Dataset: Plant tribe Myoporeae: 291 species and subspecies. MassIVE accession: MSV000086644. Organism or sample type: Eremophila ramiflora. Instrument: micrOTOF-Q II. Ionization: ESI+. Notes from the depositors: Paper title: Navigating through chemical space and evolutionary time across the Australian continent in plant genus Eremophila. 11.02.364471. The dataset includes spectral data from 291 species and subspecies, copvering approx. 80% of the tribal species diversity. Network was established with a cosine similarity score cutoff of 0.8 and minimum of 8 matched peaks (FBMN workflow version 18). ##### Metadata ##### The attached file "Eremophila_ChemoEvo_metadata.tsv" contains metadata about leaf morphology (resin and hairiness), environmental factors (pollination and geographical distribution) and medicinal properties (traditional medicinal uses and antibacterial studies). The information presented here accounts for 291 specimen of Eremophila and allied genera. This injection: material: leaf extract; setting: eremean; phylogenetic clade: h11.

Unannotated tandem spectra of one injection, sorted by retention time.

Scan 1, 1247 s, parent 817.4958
303.2308	100
321.2419	70
799.4960	54
817.5016	39
285.2216	37
800.4933	25
497.2749	23
271.2396	22
322.2441	20
304.2316	19

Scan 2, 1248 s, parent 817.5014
303.2304	100
321.2416	98
799.4994	65
285.2199	56
817.5096	35
800.4864	35
497.2704	32
271.2368	31
304.2287	23
713.4841	20

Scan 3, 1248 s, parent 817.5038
321.2398	100
303.2298	95
799.4931	51
285.2214	44
817.5044	44
271.2389	32
497.2716	29
800.4987	27
304.2368	27
393.2615	19

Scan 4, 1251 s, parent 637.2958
637.2992	100
581.2399	56
582.2411	16
357.0949	8
525.1660	7
618.3193	5
583.2911	5
211.1560	5

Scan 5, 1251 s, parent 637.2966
637.3027	100
581.2363	87
582.2385	15
525.1946	13
357.1076	12
83.0538	6

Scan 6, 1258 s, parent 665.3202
357.0920	100
665.3250	52
358.1001	15
325.2738	7
109.0977	7
326.2636	5

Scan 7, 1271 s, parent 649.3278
357.0985	100
358.0942	23
305.2382	10
535.3472	5

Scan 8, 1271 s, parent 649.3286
357.0959	100
358.0980	19
305.2444	12
359.0935	8
185.1322	4

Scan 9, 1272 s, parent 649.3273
357.0972	100
649.3344	70
358.0974	20
305.2401	10
643.3453	5
193.2104	5
358.1895	4
107.0853	4
315.2114	4

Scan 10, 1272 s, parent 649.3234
357.0971	100
358.1006	32
305.2450	8
359.1016	7
306.2609	4
647.2674	3

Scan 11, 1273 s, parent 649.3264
357.0967	100
649.3315	60
358.0968	15
305.2500	13
335.1988	4
357.2534	4
578.9701	3
587.3793	3
306.1560	3
147.1172	2

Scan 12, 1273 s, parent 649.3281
357.0955	100
649.3342	63
358.0996	25
305.2394	6
163.1452	3
355.0938	3
359.1046	3
616.2371	3
647.3232	3
306.2513	2

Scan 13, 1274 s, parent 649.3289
357.0969	100
649.3361	67
358.1079	13
305.2516	10
647.3102	6
359.1090	5
235.2162	3
306.2599	3
287.2223	3
297.0667	3

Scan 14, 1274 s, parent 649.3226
357.0971	100
358.1028	17
305.2438	9
359.1411	8
359.1009	5
581.4655	4
345.1269	4
302.2046	3
67.0521	3
305.3429	3

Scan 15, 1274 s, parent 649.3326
357.0965	100
649.3245	57
358.0987	22
305.2450	12
361.1075	5
135.0460	5
647.3870	5
306.2458	4
359.0660	4
492.5982	4

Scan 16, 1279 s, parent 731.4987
731.5000	100
321.2396	40
303.2325	39
713.5074	23
271.2415	17
714.4898	17
322.2485	15
307.2585	13
304.2296	12
411.2726	11

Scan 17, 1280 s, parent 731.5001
731.5060	100
303.2270	53
321.2388	30
713.4889	23
411.2768	17
714.5200	13
695.4917	12
285.2205	11
271.2429	11
163.1461	11

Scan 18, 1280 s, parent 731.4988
321.2410	100
303.2309	90
713.5009	53
271.2396	39
411.2670	33
714.4982	26
307.2627	26
285.2215	24
289.2539	22
393.2523	22

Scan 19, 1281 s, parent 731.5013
731.5047	100
321.2424	41
303.2318	35
713.5015	33
285.2194	21
714.4910	17
695.4846	14
271.2388	14
322.2445	11
393.2638	10

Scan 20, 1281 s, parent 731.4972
731.5053	100
303.2314	48
321.2415	39
713.4965	33
714.5096	17
271.2426	16
411.2690	13
285.2250	11
695.4688	10
289.2498	10

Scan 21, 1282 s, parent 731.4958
731.5032	100
321.2459	41
303.2306	35
713.5070	23
304.2325	19
307.2630	16
271.2408	15
714.4814	15
289.2457	13
393.2640	13

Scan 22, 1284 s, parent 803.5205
307.2617	100
289.2519	65
803.5304	62
271.2395	42
497.2744	23
393.2637	16
699.5142	14
149.1318	14
290.2592	14
291.2332	14

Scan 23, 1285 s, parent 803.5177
307.2636	100
289.2515	73
803.5242	56
271.2414	27
308.2687	27
393.2673	21
497.2696	19
290.2565	15
411.2767	14
272.2435	13

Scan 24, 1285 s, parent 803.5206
307.2609	100
803.5290	68
289.2526	60
497.2707	32
271.2420	25
393.2639	21
308.2631	19
290.2530	19
411.2772	15
121.1009	15

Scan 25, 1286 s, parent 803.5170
307.2618	100
289.2508	65
271.2408	33
308.2652	27
393.2610	18
699.5164	18
497.2814	16
290.2588	14
95.0858	13
163.1441	12

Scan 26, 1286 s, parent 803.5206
307.2613	100
803.5306	81
289.2495	77
271.2408	33
308.2707	24
497.2690	20
291.2290	18
393.2613	16
290.2609	16
699.5178	14

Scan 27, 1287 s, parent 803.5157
307.2610	100
289.2507	92
271.2403	44
308.2645	30
497.2715	29
291.2271	28
393.2617	23
411.2706	22
290.2570	19
699.5137	17

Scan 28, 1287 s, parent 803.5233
307.2634	100
803.5315	77
289.2510	53
271.2384	43
497.2755	24
291.2277	21
308.2668	19
393.2617	18
785.5183	14
290.2569	10

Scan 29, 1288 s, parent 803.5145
307.2608	100
289.2519	61
271.2431	26
497.2762	17
411.2703	16
291.2392	16
308.2661	15
95.0864	14
785.5565	14
290.2597	13

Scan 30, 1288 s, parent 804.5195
307.2635	100
289.2516	66
291.2290	37
804.5278	33
271.2409	28
497.2713	26
290.2588	19
393.2639	18
308.2676	17
411.2769	17

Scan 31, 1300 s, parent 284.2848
88.0741	100
102.0887	51
111.0770	24
116.1095	21
214.2093	17
95.0857	15
201.1772	15
71.0509	13
95.1154	13
107.0825	13

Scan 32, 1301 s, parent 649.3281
357.0980	100
649.3366	65
358.1028	26
305.2434	9
290.6869	4
359.1036	4
647.3240	4
305.2900	3
578.4891	3

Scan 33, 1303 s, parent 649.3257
357.0948	100
649.3322	62
358.0978	18
305.2472	8
359.1175	3
306.2426	3
121.0932	2
221.1566	2
482.8467	2
293.2783	2

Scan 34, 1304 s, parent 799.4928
303.2303	100
304.2382	28
267.2057	10
285.2253	10
189.1737	8
305.2518	8
287.2448	6
391.2253	5
497.2805	5
161.1263	5

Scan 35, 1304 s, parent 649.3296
357.0966	100
649.3347	71
358.1016	22
305.2451	11
359.1117	3
306.2785	3

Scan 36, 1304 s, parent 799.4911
303.2298	100
304.2337	22
285.2139	12
497.2635	9
393.2507	8
407.2278	8
267.2109	7
81.0681	6
305.2302	5
287.2284	5

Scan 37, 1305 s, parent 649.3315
357.0947	100
649.3383	61
358.0943	15
305.2404	13
119.0816	4
267.1929	3
337.2322	3
357.2531	3

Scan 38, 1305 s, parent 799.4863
303.2327	100
285.2191	20
267.2102	14
304.2308	11
497.2800	8
268.1978	7
393.2701	6
305.2261	6
287.2444	5
151.1184	4

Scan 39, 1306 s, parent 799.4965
303.2332	100
304.2341	33
393.2670	12
285.2224	11
81.0691	9
305.2448	9
267.2038	9
407.3068	8
286.2274	8
307.2720	7

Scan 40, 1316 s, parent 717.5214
717.5306	100
307.2610	43
289.2487	21
393.2565	15
411.2782	14
271.2385	13
308.2680	11
290.2520	11
163.1503	8
699.5117	8

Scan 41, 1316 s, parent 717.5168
717.5224	100
307.2628	50
289.2573	23
271.2431	12
411.2684	12
699.5270	12
123.1158	12
308.2573	11
393.2623	9
135.1147	9

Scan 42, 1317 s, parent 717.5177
307.2581	100
289.2603	51
411.2668	33
271.2386	31
393.2621	25
81.0692	23
699.5101	23
308.2560	20
163.1517	19
149.1292	18

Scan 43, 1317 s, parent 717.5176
717.5256	100
307.2627	47
289.2555	21
411.2677	18
699.5029	12
308.2631	11
290.2519	9
271.2398	9
393.2634	9
412.2781	6

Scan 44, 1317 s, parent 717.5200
717.5256	100
307.2628	36
289.2529	21
271.2437	17
411.2755	15
308.2616	8
699.5233	7
135.1119	6
325.2728	5
700.5118	5

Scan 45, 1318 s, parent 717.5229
717.5285	100
307.2599	41
289.2520	22
411.2761	17
271.2423	10
393.2636	10
308.2687	9
699.5319	9
290.2572	7
412.2761	6

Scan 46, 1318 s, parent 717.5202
717.5258	100
307.2595	45
289.2526	29
411.2731	17
699.5205	14
271.2416	11
308.2734	9
95.0845	8
109.0986	8
393.2607	8

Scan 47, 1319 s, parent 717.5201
717.5266	100
307.2615	39
289.2541	22
411.2711	16
412.2689	9
699.5189	9
393.2642	8
271.2535	8
325.2751	7
308.2582	7

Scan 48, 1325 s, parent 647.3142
357.0973	100
647.3159	87
358.1150	22
201.1646	6
645.3173	5
303.2352	5
202.1679	5
393.2580	5
483.4060	4

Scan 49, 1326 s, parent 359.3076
71.0848	100
85.1011	62
95.0849	62
81.0693	35
267.2679	34
83.0854	34
109.1051	27
123.1160	24
69.0682	16
99.1155	16

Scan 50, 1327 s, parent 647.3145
357.0981	100
647.3207	78
358.0945	15
303.2351	9
323.2388	5
314.1057	5
313.1459	5

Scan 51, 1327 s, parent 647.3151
357.0957	100
647.3152	75
358.1017	18
303.2366	7
645.3083	7
217.2140	4

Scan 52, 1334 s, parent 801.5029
305.2458	100
801.5148	38
287.2343	33
306.2452	32
393.2587	30
477.2425	27
697.4896	26
269.2259	23
271.2426	19
409.2547	15

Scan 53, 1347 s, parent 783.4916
289.2498	100
271.2413	65
783.4984	39
495.2592	23
290.2571	17
307.2643	15
765.4755	15
135.1124	15
287.2356	15
149.1312	13

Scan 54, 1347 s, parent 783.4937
289.2491	100
271.2410	67
287.2377	26
290.2529	19
272.2431	16
495.2560	14
123.1191	13
477.2554	13
307.2591	13
95.0825	12

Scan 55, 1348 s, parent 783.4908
271.2420	100
289.2505	81
783.5008	31
287.2375	22
307.2643	22
495.2577	22
290.2557	20
95.0848	17
149.1318	16
121.1035	15

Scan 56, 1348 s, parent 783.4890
289.2513	100
271.2435	63
783.4980	34
290.2590	31
287.2379	24
95.0849	17
272.2447	17
477.2484	17
135.1184	15
149.1329	13

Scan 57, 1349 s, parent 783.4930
289.2503	100
271.2417	61
290.2549	30
287.2350	28
783.4982	25
495.2619	20
477.2470	18
121.0990	17
149.1311	17
307.2605	16

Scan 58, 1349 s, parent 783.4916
289.2530	100
271.2387	76
783.4955	23
287.2373	19
765.4794	19
149.1317	17
290.2578	16
272.2469	16
307.2673	16
175.1482	15

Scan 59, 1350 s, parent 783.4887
289.2506	100
271.2388	65
783.4895	23
290.2521	20
287.2322	20
307.2632	15
477.2458	14
495.2599	13
149.1310	13
215.1788	13

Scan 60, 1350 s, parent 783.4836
289.2507	100
271.2410	67
290.2585	35
477.2433	21
287.2354	18
495.2621	15
175.1543	12
121.0994	11
272.2503	10
135.1147	10
